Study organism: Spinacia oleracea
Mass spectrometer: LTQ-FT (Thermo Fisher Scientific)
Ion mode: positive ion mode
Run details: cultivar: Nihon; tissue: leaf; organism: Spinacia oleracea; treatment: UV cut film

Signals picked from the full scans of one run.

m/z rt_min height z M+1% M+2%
368.580 40.83 7.7e3 - - -
236.184 40.92 2.1e4 - - -
308.001 40.92 1.7e4 - - -
655.373 40.92 1.3e4 1 36 -
691.038 40.92 1.3e4 - - -
1309.779 40.92 1.3e4 - - -
693.347 40.92 9.0e3 1 48 -
1105.646 40.92 8.8e3 - - -
812.424 40.92 7.6e3 - - -
691.064 40.96 2.0e4 - - -
1263.668 40.96 1.7e4 1 84 37
637.381 40.96 1.7e4 1 48 -
552.854 40.96 1.6e4 - - -
677.374 40.96 1.6e4 1 31 -
1326.805 40.96 1.3e4 - - -
394.900 40.96 1.2e4 - - -
1137.611 40.96 1.1e4 2 105 -
614.261 40.96 1.1e4 - - -
309.998 40.99 1.8e4 - - -
381.036 40.99 1.2e4 - - -
394.893 40.99 9.0e3 - - -
378.030 40.99 7.9e3 - - -
494.325 41.05 8.2e3 - - -
382.030 41.12 8.4e3 - - -
368.353 41.12 7.8e3 - - -
1105.717 41.15 9.4e3 - - -
308.001 41.18 1.7e4 - - -
681.407 41.18 1.0e4 1 51 -
541.615 41.21 9.3e3 - - -
691.048 41.24 1.6e4 - - -
614.270 41.24 1.3e4 - - -
789.765 41.24 1.3e4 - - -
552.839 41.24 1.1e4 - - -
425.264 41.24 9.7e3 - - -
502.582 41.24 9.4e3 - - -
460.702 41.24 8.6e3 - - -
1105.685 41.28 1.3e4 - - -
1132.743 41.31 2.4e4 - - -
691.071 41.31 2.2e4 - - -
614.288 41.31 2.2e4 - - -
1011.629 41.31 2.0e4 1 75 -
789.786 41.31 1.8e4 - - -
552.860 41.31 1.7e4 - - -
677.376 41.31 1.6e4 - - -
394.902 41.31 1.4e4 - - -
502.600 41.31 1.2e4 - - -
921.410 41.31 1.2e4 - - -
1134.749 41.31 9.8e3 - - -
574.360 41.34 2.9e4 1 31 -
1067.573 41.34 2.1e4 2 137 -
585.376 41.34 2.0e4 1 35 -
1051.622 41.34 1.8e4 1 52 -
553.279 41.34 1.6e4 - - -
890.356 41.34 1.4e4 1 45 84
599.392 41.34 1.2e4 - - -
460.721 41.34 1.2e4 - - -
546.365 41.34 8.8e3 - - -
1109.608 41.34 8.0e3 1 47 -
923.553 41.34 7.5e3 1 58 -
864.434 41.38 2.6e4 1 51 -
236.184 41.38 2.1e4 - - -
691.083 41.38 2.0e4 - - -
614.299 41.38 1.7e4 - - -
537.304 41.38 1.7e4 1 33 -
552.870 41.38 1.4e4 - - -
1274.904 41.38 1.0e4 1 77 45
394.908 41.38 9.8e3 - - -
425.291 41.38 8.5e3 - - -
1325.237 41.38 8.2e3 2 96 -
309.998 41.41 1.6e4 - - -
552.878 41.41 9.7e3 - - -
394.915 41.41 9.0e3 - - -
378.030 41.41 7.9e3 - - -
595.289 41.45 2.5e4 1 33 -
712.052 41.45 1.4e4 3 93 -
460.714 41.45 1.0e4 - - -
405.264 41.45 8.6e3 - - -
788.605 41.48 8.5e3 - - -
350.117 41.51 2.4e4 - - -
308.001 41.51 1.6e4 - - -
394.910 41.51 1.1e4 - - -
368.585 41.51 7.5e3 - - -
551.854 41.57 1.1e4 - - -
789.809 41.60 1.3e4 - - -
460.728 41.60 9.4e3 - - -
552.862 41.66 1.4e4 - - -
502.603 41.66 1.0e4 - - -
614.267 41.69 1.4e4 - - -
425.265 41.69 9.7e3 - - -
460.706 41.69 9.1e3 - - -
394.892 41.72 1.2e4 - - -
552.843 41.72 1.1e4 - - -
789.759 41.72 1.1e4 - - -
552.830 41.72 1.0e4 - - -
921.382 41.72 8.2e3 - - -
599.411 41.75 2.2e4 1 55 -
789.782 41.75 1.6e4 - - -
691.047 41.75 1.2e4 - - -
921.417 41.75 1.0e4 - - -
615.405 41.75 8.6e3 - - -
633.417 41.75 8.3e3 - - -
425.289 41.78 1.5e4 - - -
552.858 41.78 1.4e4 - - -
622.380 41.78 1.1e4 - - -
315.093 41.78 1.0e4 - - -
492.309 41.78 8.6e3 - - -
818.413 41.78 7.4e3 2 77 -
293.212 41.81 1.1e4 - - -
614.306 41.87 1.6e4 - - -
789.819 41.87 1.3e4 - - -
502.618 41.87 1.1e4 - - -
1382.137 41.87 1.0e4 - - -
1105.719 41.90 1.2e4 - - -
697.482 41.93 1.3e4 - - -
921.440 41.93 1.0e4 - - -
368.588 41.93 8.5e3 - - -
541.282 41.96 2.7e4 - - -
681.407 41.96 2.6e4 1 43 -
308.001 41.96 2.0e4 - - -
236.184 41.99 2.2e4 - - -
552.859 41.99 1.4e4 - - -
394.903 41.99 1.2e4 - - -
425.278 41.99 1.2e4 - - -
502.599 41.99 9.7e3 - - -
552.872 42.02 1.5e4 - - -
789.808 42.02 1.3e4 - - -
691.087 42.05 1.8e4 - - -
309.998 42.05 1.7e4 - - -
614.299 42.05 1.6e4 - - -
698.434 42.05 1.5e4 1 34 -
394.911 42.05 1.2e4 - - -
460.728 42.05 1.1e4 - - -
236.183 42.05 1.0e4 - - -
502.611 42.05 1.0e4 - - -
368.583 42.05 8.8e3 - - -
1128.619 42.14 1.7e4 1 56 26
614.306 42.17 1.8e4 - - -
552.877 42.17 1.5e4 - - -
394.914 42.17 1.2e4 - - -
502.618 42.17 1.1e4 - - -
460.735 42.17 1.1e4 - - -
1039.677 42.17 7.7e3 1 75 -
308.001 42.20 1.9e4 - - -
789.813 42.20 1.5e4 - - -
522.284 42.26 1.6e4 - - -
552.866 42.29 1.3e4 - - -
465.262 42.29 1.2e4 - - -
541.610 42.29 1.0e4 - - -
541.283 42.32 2.6e4 - - -
691.063 42.32 1.5e4 - - -
614.282 42.32 1.4e4 - - -
789.791 42.32 1.3e4 - - -
504.310 42.32 1.1e4 - - -
552.855 42.32 1.1e4 - - -
1105.685 42.32 9.3e3 - - -
460.715 42.32 9.1e3 - - -
378.030 42.32 8.7e3 1 31 -
394.898 42.35 1.1e4 - - -
502.595 42.35 9.7e3 - - -
502.605 42.38 1.1e4 - - -
394.905 42.38 1.1e4 - - -
425.282 42.38 1.0e4 - - -
1052.052 42.38 8.8e3 2 91 -
758.573 42.38 7.6e3 - - -
1092.552 42.45 8.6e3 - - -
500.299 42.51 1.1e4 1 37 -
502.618 42.51 9.7e3 - - -
465.262 42.54 2.0e4 1 32 -
965.540 42.54 7.7e3 1 56 -
1091.550 42.57 1.4e4 - - -
552.889 42.57 1.2e4 - - -
1242.854 42.61 9.8e3 - - -
1051.551 42.61 9.4e3 - - -
541.282 42.64 2.9e4 - - -
394.909 42.64 1.1e4 - - -
425.287 42.64 1.1e4 - - -
460.726 42.64 1.1e4 - - -
691.077 42.67 1.7e4 - - -
614.288 42.67 1.3e4 - - -
502.602 42.67 8.5e3 - - -
788.606 42.70 1.2e4 - - -
541.616 42.70 1.1e4 - - -
394.899 42.73 7.8e3 - - -
691.106 42.76 1.4e4 - - -
614.319 42.76 1.4e4 - - -
789.834 42.76 1.2e4 - - -
1037.563 42.76 9.9e3 2 87 -
614.309 42.79 1.9e4 - - -
789.818 42.79 1.6e4 - - -
309.998 42.79 1.6e4 - - -
552.881 42.79 1.6e4 - - -
394.920 42.79 1.2e4 - - -
502.624 42.79 1.0e4 - - -
394.924 42.79 1.0e4 - - -
460.740 42.79 9.4e3 - - -
425.298 42.79 8.8e3 - - -
1389.849 42.79 8.2e3 - - -
425.304 42.79 7.4e3 - - -
1062.567 42.79 7.4e3 1 57 -
1213.875 42.81 1.3e4 1 75 32
